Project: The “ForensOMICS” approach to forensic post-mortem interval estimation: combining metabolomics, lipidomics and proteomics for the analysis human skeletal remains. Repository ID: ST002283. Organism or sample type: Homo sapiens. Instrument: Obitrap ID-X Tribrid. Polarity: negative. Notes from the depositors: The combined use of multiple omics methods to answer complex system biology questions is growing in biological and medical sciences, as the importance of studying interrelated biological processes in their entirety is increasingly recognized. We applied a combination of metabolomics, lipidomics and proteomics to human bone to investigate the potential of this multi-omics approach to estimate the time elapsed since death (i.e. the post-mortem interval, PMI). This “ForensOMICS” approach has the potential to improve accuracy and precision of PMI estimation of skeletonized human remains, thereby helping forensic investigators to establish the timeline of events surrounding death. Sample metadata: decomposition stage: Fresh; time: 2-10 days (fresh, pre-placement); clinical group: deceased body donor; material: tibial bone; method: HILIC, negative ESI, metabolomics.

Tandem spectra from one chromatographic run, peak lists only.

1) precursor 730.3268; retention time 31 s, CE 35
strong (>30%): 95.952 100.934 158.976 355.940 462.287 474.710 552.335 594.387

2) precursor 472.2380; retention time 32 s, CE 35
strong (>30%): 199.986 260.246 296.038 426.918

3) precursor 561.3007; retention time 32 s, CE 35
strong (>30%): 87.114 101.951 112.985 134.120 171.789 327.988 384.246

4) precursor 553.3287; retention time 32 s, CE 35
strong (>30%): 93.859 100.933 115.920 158.975 234.902 240.032 376.368 393.272

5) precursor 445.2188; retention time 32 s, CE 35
strong (>30%): 112.985
medium (5-30%): 68.995 104.953
weak (<5%): 85.915 105.847 120.063 392.460

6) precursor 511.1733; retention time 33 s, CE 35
strong (>30%): 102.956 173.888 187.053 245.870 328.869 333.071 419.386 465.168
medium (5-30%): 75.965 345.051 419.716

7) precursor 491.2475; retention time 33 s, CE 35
strong (>30%): 100.933 115.920 158.975
medium (5-30%): 105.119 172.814 224.027 331.265 445.353 452.032 460.787 473.429

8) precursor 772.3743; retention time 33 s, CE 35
strong (>30%): 100.933 105.057 115.920 126.028 138.032 158.975 175.829 191.800 198.953 199.901 594.381
medium (5-30%): 97.903 114.121

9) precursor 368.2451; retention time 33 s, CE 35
strong (>30%): 224.076 296.096 324.091
medium (5-30%): 183.049 199.044 357.259 360.869

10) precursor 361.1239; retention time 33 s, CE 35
strong (>30%): 61.988
medium (5-30%): 61.373 65.655 83.608 123.237 163.340 173.401 173.410 219.515 249.501 268.754 275.842
weak (<5%): 113.642 115.547

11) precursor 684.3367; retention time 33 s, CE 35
strong (>30%): 104.999 112.985 416.991 429.987 506.318 510.053 587.440

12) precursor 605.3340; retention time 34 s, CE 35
strong (>30%): 100.933 115.920 158.974
medium (5-30%): 152.988 176.907 299.002 410.705 507.706

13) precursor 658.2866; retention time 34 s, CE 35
strong (>30%): 480.295 612.391
medium (5-30%): 112.985 139.077 158.974 184.970 305.124 375.237 414.683 439.904 442.246 462.284 485.464 613.230

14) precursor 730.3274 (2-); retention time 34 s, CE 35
strong (>30%): 173.407
medium (5-30%): 128.327 158.974 169.910 187.315 227.321 343.335 552.333 587.413 594.379 684.430 935.852 1179.807 1203.281

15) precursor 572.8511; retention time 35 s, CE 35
strong (>30%): 164.926 236.929 244.104 248.204 329.023 365.107 414.852 545.413

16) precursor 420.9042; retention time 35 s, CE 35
strong (>30%): 89.024 148.956 206.039 216.943 391.725
medium (5-30%): 396.136

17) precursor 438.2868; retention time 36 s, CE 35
strong (>30%): 173.400 173.410
medium (5-30%): 74.539 82.418 84.816 86.695 92.319 103.742 112.947 126.607 132.585 219.605 333.683

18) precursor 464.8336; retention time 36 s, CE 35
strong (>30%): 260.872 328.859
medium (5-30%): 94.073 96.126 126.956 137.100 196.050 269.812 299.261 368.967 396.847

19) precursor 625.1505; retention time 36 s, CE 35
strong (>30%): 99.977 100.933 151.877 200.002 200.014 370.933 558.868

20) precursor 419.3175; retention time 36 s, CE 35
strong (>30%): 89.024 148.956 357.279
medium (5-30%): 73.909 78.057 81.946 165.884

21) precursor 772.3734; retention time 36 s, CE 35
strong (>30%): 100.933 105.138 115.920 154.032 158.974 231.024 232.882 391.818 396.430 453.082 594.381 623.941 660.196
medium (5-30%): 138.096

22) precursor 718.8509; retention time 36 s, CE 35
strong (>30%): 174.956 179.978 224.994 230.826 231.011 265.175 302.283 306.869 310.872 346.075 375.842 422.217 458.031 635.655

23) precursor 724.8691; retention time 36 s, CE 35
strong (>30%): 85.885 87.928 89.002 101.044 112.985 161.128 248.900 248.962 384.873 450.259 496.799

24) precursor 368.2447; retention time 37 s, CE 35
strong (>30%): 224.076 296.097 324.091
medium (5-30%): 96.982 199.044

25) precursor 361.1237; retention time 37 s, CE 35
strong (>30%): 61.988
medium (5-30%): 96.046 122.070 163.844 190.149 301.350
weak (<5%): 82.000 144.852

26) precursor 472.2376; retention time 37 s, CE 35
strong (>30%): 146.838 297.200 302.017 358.985

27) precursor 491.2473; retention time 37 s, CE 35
strong (>30%): 100.933 115.920 158.974
medium (5-30%): 73.042 91.118 286.904 310.028 331.266 467.778

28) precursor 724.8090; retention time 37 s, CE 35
strong (>30%): 100.868 105.146 198.062 248.899 248.960 316.887 367.324 376.397 397.091 540.091 650.600 705.810

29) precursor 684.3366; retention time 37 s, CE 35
strong (>30%): 112.985 368.126 602.473 627.102
medium (5-30%): 83.919 115.046 153.889 200.141 304.995

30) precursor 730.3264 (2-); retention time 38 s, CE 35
strong (>30%): 173.405
medium (5-30%): 153.182 158.975 160.252 200.102 237.463 268.187 285.809 462.285 552.334 589.021 594.380 684.429 1011.721
